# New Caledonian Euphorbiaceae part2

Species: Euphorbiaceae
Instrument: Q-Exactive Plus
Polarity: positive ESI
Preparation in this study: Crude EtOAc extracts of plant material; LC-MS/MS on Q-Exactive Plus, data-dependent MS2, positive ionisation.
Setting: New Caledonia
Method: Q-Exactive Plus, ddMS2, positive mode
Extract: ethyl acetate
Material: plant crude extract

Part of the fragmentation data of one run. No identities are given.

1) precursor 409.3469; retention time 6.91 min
69.071 | 25
81.070 | 72
83.086 | 20
93.070 | 28
95.086 | 100
105.070 | 41
107.086 | 56
109.101 | 67
119.086 | 37
121.101 | 63
123.117 | 38
131.086 | 21
133.101 | 56
135.117 | 58
137.133 | 30
145.101 | 46
147.117 | 53
149.133 | 48
159.117 | 35
161.133 | 91
163.148 | 24
173.132 | 20
175.148 | 29
187.148 | 31
189.164 | 31
191.180 | 37
201.164 | 48
203.180 | 24

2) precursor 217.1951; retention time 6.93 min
55.055 | 5
67.055 | 8
69.071 | 12
79.055 | 4
81.070 | 23
83.086 | 7
91.055 | 4
93.070 | 14
95.086 | 38
105.070 | 15
107.086 | 30
109.101 | 40
116.972 | 4
119.086 | 19
121.101 | 48
123.117 | 17
133.101 | 21
135.117 | 41
147.117 | 39
148.120 | 3
149.133 | 8
159.116 | 3
161.060 | 6
161.133 | 57
162.136 | 6
175.148 | 18
189.163 | 5
217.195 | 100

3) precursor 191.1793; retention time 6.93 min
55.055 | 10
57.071 | 7
67.055 | 6
69.071 | 33
79.055 | 7
81.070 | 24
83.086 | 20
93.070 | 32
95.086 | 87
96.089 | 5
97.102 | 14
105.070 | 3
107.086 | 58
109.101 | 53
119.086 | 4
121.101 | 93
122.105 | 5
123.117 | 8
131.085 | 4
133.101 | 5
134.105 | 4
135.117 | 93
136.120 | 7
145.101 | 5
149.133 | 23
163.149 | 4
173.132 | 8
191.180 | 100

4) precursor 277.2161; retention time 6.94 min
55.019 | 20
55.055 | 29
57.071 | 12
67.055 | 44
69.071 | 31
71.086 | 17
79.055 | 47
81.070 | 58
83.086 | 27
91.055 | 24
93.070 | 100
95.086 | 47
105.070 | 24
107.086 | 66
109.102 | 29
111.081 | 39
119.086 | 27
121.101 | 51
123.117 | 12
133.101 | 38
135.117 | 43
145.102 | 13
147.117 | 28
149.133 | 23
161.132 | 21
163.112 | 13
165.127 | 13
277.217 | 32

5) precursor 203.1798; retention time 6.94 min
55.055 | 4
57.071 | 3
67.055 | 5
69.071 | 7
79.055 | 3
81.071 | 19
83.086 | 4
84.960 | 6
91.055 | 4
93.071 | 11
95.086 | 36
105.070 | 19
107.086 | 26
109.102 | 26
119.086 | 22
120.089 | 2
121.102 | 25
123.117 | 6
133.102 | 31
135.117 | 7
145.102 | 4
146.105 | 4
147.117 | 65
148.120 | 4
160.122 | 3
161.133 | 19
175.149 | 9
203.180 | 100

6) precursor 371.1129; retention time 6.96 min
79.055 | 17
89.060 | 4
106.087 | 4
107.050 | 96
123.045 | 6
124.052 | 13
125.060 | 6
143.050 | 5
152.047 | 6
167.071 | 100
168.074 | 7
189.055 | 4
217.050 | 81
217.086 | 7
218.053 | 6
247.076 | 6
249.092 | 4
265.087 | 6
268.264 | 5
275.069 | 4
279.065 | 4
293.082 | 9
299.092 | 24
310.084 | 5
321.076 | 4
325.107 | 6
338.080 | 5
353.102 | 4

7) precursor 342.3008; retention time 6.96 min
57.071 | 6
71.086 | 5
81.070 | 3
85.102 | 4
86.061 | 100
87.045 | 12
95.086 | 7
104.071 | 24
240.233 | 3

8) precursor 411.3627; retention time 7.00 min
63.959 | 12
69.071 | 15
81.071 | 38
83.086 | 11
93.070 | 26
95.086 | 100
97.102 | 10
105.070 | 15
107.086 | 63
109.102 | 50
119.086 | 26
121.102 | 60
123.117 | 22
133.102 | 23
135.117 | 41
137.133 | 10
147.117 | 22
149.133 | 51
161.133 | 28
163.148 | 83
175.148 | 29
177.164 | 25
187.148 | 18
189.164 | 38
191.180 | 15
201.164 | 12
203.180 | 30
411.363 | 11

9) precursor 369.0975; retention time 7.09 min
86.061 | 16
104.071 | 5
219.081 | 58
220.084 | 6
237.090 | 3
247.075 | 100
248.079 | 12
250.062 | 3
261.054 | 3
263.070 | 8
264.078 | 19
265.086 | 27
266.090 | 3
275.070 | 4
278.057 | 4
281.080 | 3
291.065 | 44
292.070 | 9
293.080 | 7
294.052 | 3
307.060 | 9
308.068 | 5
309.076 | 13
319.060 | 17
322.047 | 8
337.071 | 89
338.075 | 13
351.086 | 9

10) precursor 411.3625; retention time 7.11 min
67.055 | 11
69.070 | 20
81.070 | 67
83.086 | 16
93.070 | 15
95.086 | 100
97.102 | 10
105.070 | 14
107.086 | 25
109.102 | 41
119.086 | 19
121.101 | 31
123.117 | 32
133.101 | 19
135.117 | 25
137.133 | 60
145.101 | 16
147.117 | 19
149.133 | 20
159.117 | 17
161.132 | 17
163.148 | 12
173.133 | 15
175.148 | 14
187.148 | 13
201.163 | 11
213.164 | 14
327.077 | 17

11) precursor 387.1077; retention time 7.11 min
107.050 | 51
124.053 | 8
161.060 | 8
167.070 | 100
179.071 | 10
181.050 | 34
187.039 | 9
189.055 | 13
203.034 | 9
215.034 | 38
219.081 | 9
233.043 | 13
235.075 | 8
247.075 | 25
263.070 | 14
265.085 | 9
275.070 | 23
281.081 | 16
291.065 | 8
293.081 | 46
294.052 | 9
294.087 | 12
307.096 | 13
309.076 | 22
315.087 | 15
325.106 | 15
341.100 | 8
369.099 | 10

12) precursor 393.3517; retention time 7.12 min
69.071 | 24
81.070 | 72
93.070 | 20
95.086 | 100
105.070 | 22
107.086 | 40
109.101 | 62
119.086 | 28
121.101 | 51
123.117 | 38
133.101 | 33
135.117 | 32
137.133 | 48
145.101 | 21
147.117 | 36
149.132 | 34
159.117 | 19
161.132 | 27
163.148 | 16
173.132 | 23
175.148 | 26
187.148 | 32
189.164 | 26
201.163 | 24
203.179 | 22
213.164 | 17
215.179 | 19
393.351 | 38

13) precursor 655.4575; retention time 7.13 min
55.055 | 9
67.055 | 7
69.071 | 10
81.070 | 13
83.086 | 14
93.070 | 8
95.086 | 100
105.070 | 9
107.086 | 9
109.102 | 10
111.081 | 8
119.086 | 11
121.101 | 11
123.117 | 20
131.086 | 6
133.101 | 8
135.117 | 11
145.101 | 11
147.117 | 14
149.096 | 8
149.132 | 8
159.117 | 10
165.128 | 5
173.133 | 6
201.127 | 5
233.227 | 6
243.211 | 8
261.221 | 28

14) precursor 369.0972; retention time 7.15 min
69.070 | 7
81.070 | 12
86.060 | 11
95.086 | 18
107.086 | 9
109.102 | 12
121.101 | 10
123.117 | 8
135.117 | 11
149.132 | 6
161.133 | 7
219.080 | 58
233.044 | 15
247.075 | 100
248.079 | 10
263.071 | 12
264.078 | 20
265.086 | 26
291.065 | 49
292.072 | 8
293.080 | 12
307.059 | 7
309.076 | 18
319.060 | 23
327.079 | 8
337.071 | 94
338.075 | 15
351.085 | 17

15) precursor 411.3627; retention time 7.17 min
64.057 | 27
69.070 | 36
81.070 | 69
93.070 | 26
95.086 | 100
105.070 | 21
107.086 | 52
109.101 | 65
119.086 | 32
121.101 | 56
123.117 | 38
133.101 | 34
135.117 | 52
137.133 | 40
147.117 | 34
149.132 | 31
159.117 | 22
161.133 | 33
163.148 | 30
173.132 | 26
175.149 | 24
177.164 | 22
187.148 | 27
189.163 | 31
201.164 | 21
215.179 | 31
229.195 | 44
327.078 | 53

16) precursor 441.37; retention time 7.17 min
69.070 | 19
81.070 | 68
93.070 | 37
95.086 | 100
105.070 | 35
107.086 | 54
109.101 | 69
119.086 | 37
121.101 | 71
122.105 | 18
123.117 | 36
133.101 | 43
135.117 | 50
137.132 | 30
145.101 | 35
147.117 | 37
149.133 | 36
159.117 | 34
161.133 | 31
173.133 | 24
175.149 | 29
187.148 | 22
189.164 | 25
191.180 | 53
201.164 | 27
202.167 | 19
203.180 | 29
215.180 | 32

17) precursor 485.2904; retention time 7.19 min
81.070 | 31
93.071 | 11
95.086 | 100
105.070 | 14
107.086 | 54
109.101 | 23
111.044 | 12
119.086 | 27
121.101 | 55
133.101 | 32
135.117 | 21
143.085 | 14
145.101 | 19
147.117 | 24
159.117 | 22
161.096 | 11
161.133 | 34
163.148 | 11
173.133 | 19
175.148 | 47
177.091 | 20
185.133 | 11
187.148 | 24
189.164 | 37
201.164 | 28
203.107 | 15
203.179 | 32
407.257 | 15

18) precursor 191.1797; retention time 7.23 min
55.055 | 9
57.071 | 8
67.055 | 6
69.071 | 42
79.055 | 8
81.071 | 22
83.086 | 21
93.070 | 36
95.086 | 88
96.089 | 4
97.102 | 18
107.086 | 61
108.089 | 4
109.102 | 59
110.105 | 3
121.102 | 100
122.105 | 7
123.117 | 9
133.101 | 5
135.117 | 90
136.121 | 6
149.133 | 26
163.148 | 3
191.180 | 93

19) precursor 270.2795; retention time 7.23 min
57.071 | 79
71.086 | 98
72.090 | 3
158.154 | 100
159.158 | 5
270.279 | 84

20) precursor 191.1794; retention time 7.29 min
55.055 | 12
57.071 | 7
67.055 | 8
69.071 | 46
79.055 | 6
81.070 | 23
83.086 | 23
93.070 | 37
95.086 | 84
97.102 | 14
107.086 | 59
109.102 | 57
110.105 | 4
121.101 | 100
122.105 | 7
123.117 | 7
133.101 | 5
135.117 | 87
136.120 | 6
149.133 | 24
191.180 | 94

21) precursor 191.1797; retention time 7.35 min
55.055 | 12
57.071 | 8
67.055 | 6
69.071 | 42
79.055 | 8
81.070 | 22
83.086 | 22
93.070 | 35
95.086 | 91
96.089 | 4
97.102 | 15
105.070 | 4
107.086 | 62
109.102 | 59
121.101 | 100
122.105 | 6
123.117 | 10
131.049 | 5
131.086 | 4
133.101 | 9
135.081 | 4
135.117 | 92
136.120 | 8
149.133 | 23
163.148 | 4
173.133 | 5
191.180 | 98

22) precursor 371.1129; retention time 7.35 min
89.060 | 10
107.050 | 10
131.049 | 31
167.070 | 28
191.071 | 18
192.078 | 22
217.050 | 10
219.081 | 12
233.060 | 10
235.076 | 8
247.076 | 24
251.070 | 13
261.055 | 13
263.070 | 9
265.086 | 20
275.070 | 13
278.058 | 15
279.065 | 17
289.050 | 15
293.081 | 30
294.086 | 6
306.053 | 15
307.060 | 100
308.066 | 21
311.092 | 12
321.076 | 36
339.087 | 31
340.092 | 6

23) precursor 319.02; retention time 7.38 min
89.060 | 4
118.042 | 4
182.996 | 7
192.980 | 10
210.991 | 100
211.994 | 4
224.970 | 5
229.002 | 5
234.007 | 14

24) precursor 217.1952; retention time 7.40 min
55.055 | 5
67.055 | 8
69.071 | 12
79.055 | 5
81.070 | 32
83.086 | 9
91.055 | 6
93.070 | 17
95.086 | 52
105.070 | 18
107.086 | 34
109.102 | 50
119.086 | 19
121.101 | 52
122.105 | 4
123.117 | 23
133.101 | 25
135.117 | 44
147.117 | 45
148.120 | 6
149.133 | 7
159.117 | 5
161.133 | 57
162.136 | 5
175.148 | 17
189.055 | 7
189.164 | 5
217.195 | 100

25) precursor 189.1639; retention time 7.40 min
67.055 | 3
69.070 | 4
81.070 | 19
83.086 | 3
90.969 | 3
91.055 | 6
93.070 | 11
95.086 | 33
105.070 | 20
107.086 | 26
109.101 | 8
115.964 | 3
116.972 | 6
118.964 | 3
119.086 | 29
121.101 | 9
127.964 | 3
131.995 | 3
133.101 | 53
134.104 | 4
135.967 | 3
147.117 | 30
149.946 | 7
157.975 | 4
158.982 | 5
161.133 | 12
166.985 | 10
189.164 | 100

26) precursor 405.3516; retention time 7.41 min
69.070 | 30
81.070 | 62
93.070 | 27
95.086 | 100
105.070 | 26
107.086 | 51
109.101 | 67
119.086 | 33
121.101 | 62
123.117 | 41
133.101 | 100
135.117 | 52
137.132 | 28
145.101 | 32
147.117 | 46
149.132 | 34
159.117 | 39
161.132 | 37
163.148 | 26
173.132 | 32
175.148 | 29
187.148 | 38
189.164 | 36
199.148 | 20
201.163 | 49
213.163 | 21
215.179 | 23
405.351 | 42

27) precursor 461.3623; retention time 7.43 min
55.055 | 23
57.071 | 40
67.055 | 19
69.071 | 72
71.086 | 25
81.070 | 75
83.086 | 58
95.086 | 100
97.102 | 38
107.086 | 27
109.101 | 62
111.117 | 20
121.101 | 20
123.117 | 33
135.117 | 15
137.060 | 47
139.075 | 61
151.075 | 29
165.055 | 37
165.091 | 18
167.070 | 36
177.091 | 78
179.071 | 18
181.086 | 19
193.086 | 22
205.122 | 17
397.346 | 23
443.353 | 22

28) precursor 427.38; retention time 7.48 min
67.055 | 16
69.070 | 31
81.070 | 64
83.086 | 22
93.070 | 23
95.086 | 100
96.089 | 30
105.070 | 18
107.086 | 37
109.101 | 63
110.105 | 21
119.086 | 20
121.101 | 37
122.104 | 15
123.117 | 34
124.120 | 15
133.101 | 26
135.117 | 35
136.120 | 18
137.132 | 41
138.136 | 21
147.117 | 22
148.120 | 15
149.133 | 21
161.133 | 20
191.179 | 24
192.183 | 21
218.198 | 19

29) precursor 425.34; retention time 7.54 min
69.070 | 28
81.070 | 60
83.086 | 13
93.070 | 17
95.086 | 100
105.070 | 14
107.086 | 39
109.101 | 64
119.086 | 19
121.101 | 44
123.117 | 38
133.101 | 27
135.117 | 41
137.133 | 54
145.101 | 13
147.117 | 30
149.132 | 28
159.117 | 16
161.133 | 28
163.148 | 15
175.148 | 15
177.164 | 14
187.148 | 12
189.164 | 18
191.179 | 33
201.164 | 16
203.179 | 18
217.195 | 25

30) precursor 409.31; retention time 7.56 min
64.054 | 29
69.070 | 53
81.070 | 57
83.086 | 38
93.070 | 30
95.086 | 100
105.070 | 33
107.086 | 61
109.101 | 74
119.086 | 44
121.101 | 71
123.117 | 39
133.101 | 45
135.117 | 48
137.132 | 29
145.101 | 32
147.117 | 48
149.133 | 30
159.117 | 33
161.132 | 41
173.132 | 26
175.148 | 38
177.164 | 27
187.148 | 34
189.164 | 47
201.164 | 27
203.180 | 27
229.158 | 26

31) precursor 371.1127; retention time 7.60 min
103.054 | 3
107.049 | 8
131.049 | 14
132.057 | 25
133.028 | 4
133.065 | 4
160.052 | 23
161.060 | 10
163.039 | 7
163.075 | 4
165.054 | 6
167.070 | 14
176.047 | 3
177.054 | 12
179.070 | 11
180.078 | 32
182.094 | 3
187.039 | 27
191.070 | 21
192.078 | 100
193.082 | 6
207.064 | 7
217.049 | 5
263.070 | 4
268.262 | 3
293.081 | 4
321.075 | 4

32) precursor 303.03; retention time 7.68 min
167.000 | 17
176.984 | 4
194.995 | 100
195.999 | 4
213.006 | 4
218.011 | 15

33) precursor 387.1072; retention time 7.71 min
95.049 | 5
103.054 | 4
119.049 | 9
123.044 | 9
131.049 | 5
135.044 | 4
140.047 | 18
147.044 | 28
148.052 | 22
155.070 | 12
159.044 | 7
163.039 | 8
175.039 | 7
176.047 | 22
177.055 | 54
178.060 | 5
179.034 | 5
180.042 | 9
181.049 | 8
187.039 | 19
191.034 | 33
193.049 | 4
205.049 | 100
206.053 | 7
208.073 | 16
215.034 | 20
233.044 | 10
355.080 | 4

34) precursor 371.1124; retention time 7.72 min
81.071 | 4
103.055 | 3
107.050 | 9
131.049 | 13
132.057 | 19
159.044 | 4
160.052 | 20
161.059 | 3
163.039 | 3
163.075 | 4
167.070 | 15
176.047 | 3
177.055 | 11
179.071 | 6
180.078 | 13
181.050 | 3
181.086 | 3
187.039 | 28
188.043 | 4
191.070 | 20
192.078 | 100
193.082 | 7
207.064 | 5
217.050 | 11
265.086 | 3
268.263 | 7
293.081 | 4

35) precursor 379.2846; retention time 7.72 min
57.071 | 3
91.055 | 4
93.070 | 21
95.086 | 3
105.070 | 5
107.086 | 46
109.101 | 3
119.086 | 4
121.065 | 13
123.044 | 4
133.101 | 54
135.117 | 21
137.060 | 3
151.112 | 4
161.096 | 53
179.107 | 100
180.110 | 7
197.117 | 4

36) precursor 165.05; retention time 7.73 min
72.938 | 5
113.964 | 17
115.964 | 58
116.972 | 15
119.049 | 22
124.087 | 4
131.974 | 4
133.975 | 7
147.044 | 100
148.047 | 6

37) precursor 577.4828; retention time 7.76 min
55.055 | 21
57.070 | 12
67.055 | 58
69.070 | 41
71.086 | 9
79.055 | 21
81.070 | 94
83.086 | 38
93.070 | 33
95.086 | 100
97.065 | 11
97.102 | 26
105.070 | 15
107.086 | 33
109.101 | 51
111.117 | 9
119.086 | 20
121.101 | 50
123.117 | 23
131.086 | 12
133.101 | 24
135.117 | 26
145.101 | 11
147.117 | 23
149.133 | 18
159.117 | 12
161.132 | 19
261.221 | 9

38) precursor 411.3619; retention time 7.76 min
57.071 | 9
67.055 | 5
69.070 | 10
71.086 | 10
81.070 | 81
83.086 | 7
85.102 | 7
93.070 | 8
95.086 | 20
97.101 | 7
107.049 | 14
107.086 | 9
109.101 | 12
111.117 | 5
121.101 | 7
123.117 | 6
133.101 | 5
135.117 | 9
145.101 | 6
147.117 | 7
149.132 | 7
157.101 | 15
159.117 | 6
163.148 | 7
175.111 | 4
177.164 | 5
393.351 | 7
411.362 | 100

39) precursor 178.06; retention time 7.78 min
89.039 | 10
117.034 | 47
118.037 | 7
134.036 | 4
135.044 | 4
145.028 | 100
146.032 | 19
149.060 | 25
150.063 | 4
163.039 | 6
178.058 | 6

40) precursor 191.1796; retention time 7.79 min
55.055 | 9
57.071 | 9
63.936 | 7
63.940 | 9
67.055 | 5
69.071 | 42
79.055 | 7
81.070 | 23
83.086 | 21
93.070 | 30
95.086 | 88
96.089 | 6
97.102 | 15
107.086 | 60
108.089 | 3
109.102 | 57
110.071 | 5
121.101 | 100
122.105 | 7
123.117 | 10
133.101 | 4
135.117 | 84
136.120 | 5
149.082 | 8
149.133 | 24
150.090 | 3
163.148 | 4
191.180 | 92

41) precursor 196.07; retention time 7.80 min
89.039 | 4
117.034 | 16
135.044 | 3
145.029 | 100
146.032 | 20
149.060 | 13
163.039 | 10
177.055 | 97
178.058 | 24

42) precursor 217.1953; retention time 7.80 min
55.055 | 6
67.055 | 7
69.071 | 15
81.070 | 25
83.086 | 6
91.055 | 7
93.070 | 14
95.086 | 42
105.070 | 21
107.086 | 28
109.102 | 48
115.054 | 5
119.086 | 24
121.101 | 35
123.117 | 19
133.101 | 29
135.117 | 26
147.117 | 51
148.120 | 4
149.132 | 6
159.117 | 9
161.060 | 8
161.133 | 55
162.135 | 5
171.044 | 4
175.148 | 19
189.164 | 8
217.195 | 100

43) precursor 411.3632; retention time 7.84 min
57.071 | 15
67.055 | 12
69.071 | 40
81.071 | 73
83.086 | 15
85.065 | 16
93.070 | 12
95.086 | 100
107.086 | 26
109.102 | 48
119.086 | 16
121.101 | 28
123.117 | 36
133.101 | 18
135.117 | 25
137.133 | 87
145.101 | 12
147.117 | 20
149.133 | 23
161.133 | 13
163.148 | 13
173.096 | 36
173.133 | 12
175.112 | 15
189.164 | 11
191.107 | 38
191.180 | 14
411.363 | 16

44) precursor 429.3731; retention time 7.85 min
57.071 | 25
69.071 | 35
71.086 | 21
81.070 | 38
83.086 | 28
93.070 | 16
95.086 | 56
97.065 | 100
97.102 | 15
107.086 | 24
109.065 | 89
109.102 | 39
119.086 | 20
121.101 | 31
123.117 | 21
133.101 | 22
135.117 | 30
147.117 | 19
149.133 | 19
159.117 | 12
161.133 | 13
163.111 | 15
165.091 | 45
175.148 | 13
189.164 | 17
191.179 | 21
203.179 | 15
311.294 | 85

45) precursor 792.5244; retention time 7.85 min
415.330 | 9
442.341 | 4
461.334 | 14
528.414 | 22
529.416 | 3
555.424 | 3
556.412 | 5
574.419 | 44
575.420 | 8
599.450 | 18
645.456 | 100
646.459 | 21
792.525 | 33

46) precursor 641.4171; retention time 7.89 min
57.070 | 5
71.086 | 5
81.070 | 4
89.060 | 8
95.086 | 3
255.231 | 8
281.151 | 5
282.158 | 11
283.166 | 58
283.263 | 81
284.169 | 6
284.266 | 16
297.146 | 9
311.293 | 7
325.213 | 100
326.217 | 10
339.192 | 5
641.413 | 12

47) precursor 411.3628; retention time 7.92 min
57.071 | 33
67.055 | 32
69.070 | 54
71.086 | 31
81.070 | 92
83.086 | 38
85.102 | 24
93.070 | 41
95.086 | 100
97.102 | 27
105.070 | 37
107.086 | 44
109.101 | 55
119.086 | 31
121.101 | 37
123.117 | 33
131.085 | 28
133.101 | 33
135.117 | 34
137.133 | 23
145.101 | 38
147.117 | 44
149.132 | 29
157.101 | 44
159.117 | 48
173.132 | 29
175.112 | 37
393.351 | 23

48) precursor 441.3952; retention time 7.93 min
55.055 | 48
57.034 | 30
57.071 | 94
67.055 | 28
69.071 | 100
71.086 | 65
79.055 | 10
81.070 | 59
83.086 | 80
85.102 | 36
93.070 | 22
95.086 | 66
97.065 | 15
97.102 | 63
107.086 | 24
109.102 | 42
111.081 | 9
111.117 | 21
121.101 | 31
123.117 | 19
125.096 | 8
135.117 | 34
137.133 | 11
149.132 | 20
161.133 | 8
163.148 | 11
177.164 | 9
191.179 | 8

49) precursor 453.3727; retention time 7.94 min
55.055 | 5
57.071 | 11
67.055 | 9
69.070 | 12
81.070 | 71
83.086 | 8
89.060 | 5
93.070 | 7
95.086 | 100
105.070 | 6
107.086 | 13
109.101 | 34
119.086 | 7
121.101 | 11
123.117 | 33
133.101 | 12
135.117 | 12
137.132 | 95
138.136 | 5
145.101 | 7
147.117 | 7
149.132 | 9
159.117 | 6
161.132 | 6
173.132 | 5
187.148 | 6
201.164 | 6
227.179 | 7

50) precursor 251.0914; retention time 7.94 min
55.019 | 22
73.047 | 10
91.058 | 8
93.070 | 17
95.050 | 11
103.054 | 16
105.045 | 5
121.065 | 50
131.050 | 7
134.036 | 9
145.028 | 9
149.060 | 100
150.063 | 8
153.070 | 9
163.075 | 4
177.055 | 33
181.086 | 25
191.070 | 15
195.116 | 4
209.081 | 14
223.075 | 6
233.036 | 6

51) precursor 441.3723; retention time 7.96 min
55.055 | 38
57.071 | 65
67.055 | 28
69.070 | 80
71.086 | 42
81.070 | 71
83.086 | 58
85.102 | 25
93.070 | 32
95.086 | 100
97.101 | 48
107.086 | 45
109.101 | 74
119.086 | 25
121.101 | 57
123.117 | 34
125.096 | 33
133.101 | 33
135.117 | 56
147.117 | 23
149.132 | 43
159.117 | 19
161.132 | 20
163.148 | 26
175.148 | 21
187.148 | 17
189.164 | 23
203.179 | 21
